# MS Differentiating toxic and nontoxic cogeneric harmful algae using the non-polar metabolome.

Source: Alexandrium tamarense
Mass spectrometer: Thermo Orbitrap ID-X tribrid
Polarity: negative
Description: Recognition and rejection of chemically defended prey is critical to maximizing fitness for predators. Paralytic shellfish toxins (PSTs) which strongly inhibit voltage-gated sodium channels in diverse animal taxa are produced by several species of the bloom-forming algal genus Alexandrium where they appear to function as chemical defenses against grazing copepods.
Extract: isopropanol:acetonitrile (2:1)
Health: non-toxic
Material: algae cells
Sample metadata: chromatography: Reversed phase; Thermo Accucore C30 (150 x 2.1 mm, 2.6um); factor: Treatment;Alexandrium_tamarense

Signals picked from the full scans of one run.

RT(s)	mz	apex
3	336.859	3.5e5
3	326.830	1.7e5
7	225.897	9.1e4
8	207.837	1.4e5
8	217.866	1.3e5
8	219.846	1.1e5
8	349.944	9.5e4
9	215.869	1.7e5
9	158.975	7.6e4
18	170.833	1.6e5
23	168.836	1.1e5
38	173.926	1.2e5
40	158.975	1.3e5
41	341.913	4.5e5
41	209.834	3.4e5
41	219.846	1.9e5
41	163.897	1.9e5
41	297.870	1.7e5
41	299.866	1.6e5
41	343.910	1.5e5
41	221.843	1.0e5
42	157.863	3.5e5
42	166.833	2.3e5
42	154.869	2.1e5
42	170.833	1.9e5
42	156.866	1.4e5
42	167.834	1.2e5
42	172.830	1.0e5
42	226.966	3.9e5
42	723.503	3.5e5
42	322.885	1.2e5
43	340.946	2.3e5
43	454.927	1.8e5
43	243.099	1.2e5
43	516.083	9.5e4
43	939.642	8.7e4
43	322.886	2.7e5
43	332.915	2.0e5
43	274.964	1.6e5
43	336.949	1.3e5
